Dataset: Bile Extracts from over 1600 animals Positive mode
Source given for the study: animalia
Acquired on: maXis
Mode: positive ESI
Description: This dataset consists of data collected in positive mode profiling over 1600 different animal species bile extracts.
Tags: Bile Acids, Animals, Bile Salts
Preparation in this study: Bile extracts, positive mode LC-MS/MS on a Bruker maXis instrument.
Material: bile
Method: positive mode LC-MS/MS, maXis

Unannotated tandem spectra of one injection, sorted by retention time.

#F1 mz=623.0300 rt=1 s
strong (>30%): 477.991 540.007 558.018 623.033
medium (5-30%): 289.946 311.943 329.959 331.957 333.952 351.958 353.953 393.971 413.976 415.973 416.958 455.992 475.997 541.010

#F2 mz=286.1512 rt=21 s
strong (>30%): 116.073 158.095 175.120 181.099 227.104 286.149
medium (5-30%): 112.090 115.090 130.093 136.079 152.062 154.060 209.096 224.099 226.121 228.103 252.100 271.163

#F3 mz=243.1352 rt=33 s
strong (>30%): 141.105 181.098 225.160
medium (5-30%): 109.081 110.026 112.080 113.037 113.110 125.074 129.105 152.131 152.144 153.108 155.123 166.089 187.105 197.167 209.101

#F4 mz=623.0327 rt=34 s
strong (>30%): 477.989 540.009 558.017 623.032
medium (5-30%): 287.942 289.943 290.924 291.940 331.955 351.956 353.962 393.970 413.975 415.978 455.988 457.985 475.995 541.012

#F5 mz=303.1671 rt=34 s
strong (>30%): 127.054 166.090 183.115
medium (5-30%): 110.075 114.058 114.070 132.108 141.101 155.041 155.119 157.134 172.073 184.107 187.115 203.141 212.094 240.129 245.133

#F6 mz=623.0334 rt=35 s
strong (>30%): 477.989 540.005 558.016 623.035
medium (5-30%): 287.951 289.945 331.954 349.967 351.955 353.954 393.970 395.966 413.980 415.966 455.989 475.998 541.013 559.016

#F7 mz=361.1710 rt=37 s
strong (>30%): 155.118 183.115 185.057
medium (5-30%): 129.105 141.106 157.101 166.087 170.059 186.059 195.040 201.122 202.084 212.068 213.051 215.137 229.119 238.122 280.136

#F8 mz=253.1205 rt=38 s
strong (>30%): 120.085 195.114
medium (5-30%): 103.058 121.083 122.078 129.103 152.113 156.120 166.067 166.093 167.124 176.083 181.102 193.006 195.077 196.117 197.137 201.105

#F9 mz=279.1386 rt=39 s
strong (>30%): 120.084 136.079 141.103 149.027 169.136 175.087 200.072 215.138
medium (5-30%): 119.051 130.067 147.096 150.032 152.112 165.056 167.034 172.078 181.100 187.111

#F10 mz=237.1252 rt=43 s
strong (>30%): 120.085
medium (5-30%): 103.060 107.053 116.061 121.087 130.024 130.101 131.057 131.090 136.074 146.065 149.032 166.080 167.101 189.019 189.069 191.061 201.128

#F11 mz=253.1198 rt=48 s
strong (>30%): 120.083
medium (5-30%): 103.058 121.085 131.055 144.087 166.087 167.122 195.115
weak (<5%): 104.035 119.042 136.077 137.073 149.060 176.018 196.065 207.116 209.091 220.103

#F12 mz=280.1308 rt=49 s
strong (>30%): 120.085 149.025 172.077 175.088 182.063 200.074
medium (5-30%): 103.058 110.075 121.083 130.069 136.078 144.081 147.091 166.088 176.089 201.072 215.143 221.093

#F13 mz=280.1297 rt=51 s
strong (>30%): 120.083 149.026 172.081 175.090 182.062 200.070
medium (5-30%): 103.057 121.086 129.073 130.064 131.055 141.102 144.084 154.068 157.068 166.091 201.072 221.092

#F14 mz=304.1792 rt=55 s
strong (>30%): 217.135 245.129
medium (5-30%): 110.074 114.070 120.083 145.100 159.107 175.091 187.146 200.111 218.138 246.130
weak (<5%): 98.062 119.077 147.119 160.088 183.121 200.084

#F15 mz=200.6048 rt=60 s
strong (>30%): 110.075 120.083
medium (5-30%): 95.059 103.058 104.045 111.059 111.077 120.063 121.089 126.132 130.055 146.011 156.078 157.080 162.103 166.069 167.005 176.965

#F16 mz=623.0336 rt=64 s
strong (>30%): 477.989 540.007 558.017 623.032
medium (5-30%): 289.941 290.930 331.955 351.962 393.971 413.975 415.971 455.987 457.982 475.992 478.982 541.016
weak (<5%): 395.969 559.023

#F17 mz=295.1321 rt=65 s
strong (>30%): 120.083 136.078 166.085
medium (5-30%): 102.058 110.078 119.052 121.089 123.049 137.081 149.061 164.095 165.055 182.083 186.084 204.135 231.116 247.106 248.082

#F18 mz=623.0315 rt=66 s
strong (>30%): 477.986 540.007 558.021 623.031
medium (5-30%): 269.940 287.947 289.942 331.955 351.964 353.960 393.970 395.972 413.976 415.972 455.988 457.986 475.994 541.010

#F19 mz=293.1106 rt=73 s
strong (>30%): 120.086 136.078
medium (5-30%): 103.054 110.078 119.051 123.049 137.082 146.064 147.052 163.049 165.057 166.061 166.085 182.085 188.073 195.098 202.088 228.056

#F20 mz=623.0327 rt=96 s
strong (>30%): 477.991 540.007 558.015 623.031
medium (5-30%): 269.939 289.943 290.928 331.957 351.963 353.956 393.968 413.977 415.967 455.990 457.981 475.990 478.985 541.002

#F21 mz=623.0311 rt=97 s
strong (>30%): 477.989 540.005 558.012 623.033
medium (5-30%): 289.944 331.955 351.958 373.964 393.970 413.974 415.971 455.988 457.980 475.991 541.010
weak (<5%): 329.955 478.968 478.995

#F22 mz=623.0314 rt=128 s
strong (>30%): 477.989 540.006 558.015 623.030
medium (5-30%): 287.948 289.945 290.929 329.956 331.953 351.963 393.971 395.967 413.977 415.971 455.988 457.987 475.991 541.002

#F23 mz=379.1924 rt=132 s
strong (>30%): 379.192
medium (5-30%): 136.081 169.138 244.171 260.083
weak (<5%): 100.997 158.065 160.070 172.156 175.041 192.101 194.944 216.112 222.105 262.071 279.126 285.133 321.074

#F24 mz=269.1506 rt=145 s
strong (>30%): 138.058 150.058 166.052 177.067 196.063 206.119 234.111
medium (5-30%): 122.063 139.047 151.064 167.041 178.052 185.045 197.062 214.075 233.128 235.112 269.150

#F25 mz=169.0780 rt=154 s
strong (>30%): 169.078
medium (5-30%): 115.057
weak (<5%): 116.059 128.042 140.050 141.061 142.066 143.075 167.063

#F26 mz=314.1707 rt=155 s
strong (>30%): 114.070 155.085
medium (5-30%): 110.072 114.043 120.083 129.110 132.104 136.075 149.034 149.068 156.097 166.066 185.115 215.127 226.154 228.145 235.128 266.067

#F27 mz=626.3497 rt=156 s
strong (>30%): 155.084 169.137 215.140 256.129 272.160 313.152 527.278 623.031 626.350
medium (5-30%): 197.131 216.146 238.116 295.139 355.198 384.226 412.223 528.278 624.032

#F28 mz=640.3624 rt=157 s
strong (>30%): 215.142 256.130 283.140 327.167 426.235 640.365
medium (5-30%): 169.097 212.110 228.127 238.116 279.093 286.172 309.156 328.170 355.195 398.231 408.214 541.295

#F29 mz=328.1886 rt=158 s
strong (>30%): 183.114 215.142
medium (5-30%): 110.072 118.091 120.081 129.102 136.066 153.069 166.090 169.127 169.140 175.109 197.128 201.114 211.148 216.120 216.145 251.047

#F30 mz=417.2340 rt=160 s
strong (>30%): 201.124
medium (5-30%): 110.077 114.071 118.093 120.085 129.110 141.106 143.118 156.106 173.128 183.119 187.141 189.133 202.130 207.113 229.120
weak (<5%): 157.104 159.086

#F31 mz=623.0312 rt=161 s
strong (>30%): 393.972 477.989 540.006 558.017 623.032
medium (5-30%): 289.946 290.927 309.954 331.954 351.958 353.958 395.968 413.976 415.973 455.986 457.981 475.992 541.014

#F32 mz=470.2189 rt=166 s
strong (>30%): 110.074 129.105 229.154 230.075 263.142 264.147 292.143
medium (5-30%): 114.071 130.115 155.083 157.101 195.096 202.084 203.095 209.098 211.150 215.144 293.137

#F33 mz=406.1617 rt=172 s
strong (>30%): 120.084 166.087
medium (5-30%): 110.072 114.070 121.088 129.104 136.082 156.080 167.084 173.131 188.072 189.077 195.076 201.124 205.093 213.089 231.119 349.177

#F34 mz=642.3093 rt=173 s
strong (>30%): 155.081 212.104 281.127 299.131 430.227
medium (5-30%): 129.105 173.132 197.135 202.083 219.142 229.157 271.140 310.144 315.173 367.156 412.219 430.166 431.239

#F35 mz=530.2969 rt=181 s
strong (>30%): 141.106 169.100 169.134 197.131 334.175 431.228 432.230
medium (5-30%): 114.070 166.090 187.110 195.116 201.122 215.143 229.115 237.122 266.148 284.162 294.183

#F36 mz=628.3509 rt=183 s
strong (>30%): 187.109 284.160 381.210
medium (5-30%): 120.086 126.058 167.117 188.109 195.116 197.133 212.103 213.087 215.145 219.151 247.147 285.165 382.211 383.219 430.221

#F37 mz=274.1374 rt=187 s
strong (>30%): 110.074 120.084
medium (5-30%): 103.057 121.088 156.076 162.106 166.062 207.125 235.119 257.136
weak (<5%): 111.076 138.070 189.113 208.130 212.124 217.104 236.119 253.127

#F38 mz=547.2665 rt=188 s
strong (>30%): 110.076 120.081 235.123 303.143
medium (5-30%): 129.106 136.075 155.078 166.063 167.077 171.113 187.147 201.128 217.132 229.160 233.148 252.168 285.136 304.148

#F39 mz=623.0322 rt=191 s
strong (>30%): 477.991 540.007 558.016 623.032
medium (5-30%): 287.946 309.950 331.953 333.951 351.959 393.971 395.966 413.978 415.970 455.988 457.973 475.995 541.007
weak (<5%): 478.973

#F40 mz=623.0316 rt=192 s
strong (>30%): 393.972 477.988 540.005 558.018 623.033
medium (5-30%): 269.940 289.947 329.957 331.955 351.958 373.963 413.975 415.974 455.986 457.984 475.994 478.986 541.009

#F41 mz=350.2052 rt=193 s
strong (>30%): 120.084 157.133
medium (5-30%): 103.054 110.075 112.093 114.077 120.059 121.088 129.106 130.069 166.092 177.108 187.108 191.114 200.147 202.118 219.115 261.149

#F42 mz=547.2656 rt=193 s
strong (>30%): 110.075 120.084 235.120 303.147
medium (5-30%): 129.107 136.080 156.076 166.057 201.126 207.124 215.142 229.156 236.118 285.135 304.145 364.178 382.176 400.195

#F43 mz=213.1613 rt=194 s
strong (>30%): 140.146
medium (5-30%): 100.082 114.038 114.089 124.105 141.141 168.139 168.172 182.080 184.108 185.169 213.162
weak (<5%): 106.076 113.041 123.116 162.988 186.174

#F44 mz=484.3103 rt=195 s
strong (>30%): 129.105 229.156
medium (5-30%): 110.073 120.084 143.120 157.100 171.115 175.118 183.152 185.132 197.127 215.137 230.164 235.108 242.186 260.186 371.228 438.308

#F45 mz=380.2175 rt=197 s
strong (>30%): 120.084
medium (5-30%): 112.091 129.106 136.076 143.080 166.089 175.125 183.113 185.165 198.128 211.146 219.153 220.157 226.119 233.165 234.167 235.119 279.170

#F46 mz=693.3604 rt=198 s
strong (>30%): 431.229 467.199
medium (5-30%): 120.085 129.105 136.079 155.085 166.048 169.101 187.101 263.145 266.150 300.163 302.153 313.122 318.151 334.166 432.226 468.176

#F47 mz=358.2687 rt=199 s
strong (>30%): 110.076 120.083 199.180
medium (5-30%): 103.054 108.013 129.107 136.078 137.074 147.116 156.075 183.119 185.095 200.189 201.126 235.123 237.141 245.185 299.090

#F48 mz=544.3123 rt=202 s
strong (>30%): 187.110 217.136 245.128
medium (5-30%): 110.075 120.083 129.104 166.063 173.128 183.153 187.148 188.119 197.135 201.118 211.146 215.141 218.142 246.135 544.319

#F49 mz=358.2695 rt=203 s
strong (>30%): 120.084 136.080 199.184 245.184
medium (5-30%): 110.066 110.077 119.053 129.105 130.064 132.104 159.068 197.119 197.138 200.184 212.125 227.186 235.116 303.145

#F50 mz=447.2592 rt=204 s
strong (>30%): 263.142
medium (5-30%): 120.084 129.099 136.081 157.137 173.134 183.148 187.152 199.176 201.127 217.137 229.151 235.113 263.081 264.141
weak (<5%): 159.089 185.168 197.132

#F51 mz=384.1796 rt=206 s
strong (>30%): 120.083 136.078 193.096 235.118
medium (5-30%): 110.075 121.067 129.107 137.081 166.062 173.130 207.121 218.123 253.121 285.143 303.148 304.149 331.219 382.191

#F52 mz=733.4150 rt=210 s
strong (>30%): 378.203
medium (5-30%): 114.072 120.086 129.109 166.073 169.136 183.154 215.104 219.116 229.155 231.105 263.107 287.096 300.152 363.169 379.203 381.212 731.378

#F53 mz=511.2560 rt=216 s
strong (>30%): 221.129 263.139
medium (5-30%): 120.084 129.104 183.153 187.108 207.118 215.141 217.141 222.134 223.149 229.154 231.175 263.080 264.140 270.143 284.199 403.217

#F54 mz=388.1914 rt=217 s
strong (>30%): 120.083 235.121
medium (5-30%): 103.060 110.076 121.084 129.070 132.104 162.107 166.064 186.090 207.125 231.112 236.121 257.141 285.141
weak (<5%): 138.069 197.137 382.154

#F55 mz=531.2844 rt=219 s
strong (>30%): 190.054 215.145 229.156
medium (5-30%): 120.083 136.077 143.121 157.143 169.135 183.141 185.129 197.134 209.135 211.149 230.161 323.241 335.235 494.251 512.260

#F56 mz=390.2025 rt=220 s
strong (>30%): 120.084 231.114
medium (5-30%): 103.055 121.086 132.107 149.032 166.088 167.087 186.095 197.129 198.136 279.170
weak (<5%): 114.069 129.072 166.063 232.114 235.118 257.143

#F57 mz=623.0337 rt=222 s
strong (>30%): 477.988 540.004 558.017 623.030
medium (5-30%): 289.940 290.928 291.942 331.956 351.964 393.964 413.979 415.973 455.990 457.981 475.993 541.010
weak (<5%): 204.977 478.975

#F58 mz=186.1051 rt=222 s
strong (>30%): 170.073 171.083 186.105
medium (5-30%): 103.057 128.057 129.061 130.067 144.074 159.090 160.091 172.086 184.087
weak (<5%): 104.058 118.070 143.066 155.062 158.087 173.079

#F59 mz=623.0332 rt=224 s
strong (>30%): 477.987 540.006 558.017 623.031
medium (5-30%): 274.934 287.948 289.937 331.954 333.949 351.961 393.973 413.977 415.975 455.987 457.980 475.994 478.983 541.009

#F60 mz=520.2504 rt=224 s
strong (>30%): 261.161 338.258 463.268 464.265
medium (5-30%): 120.085 126.023 136.077 161.136 208.061 209.068 213.166 215.138 229.156 237.096 237.124 249.162 337.249 465.266
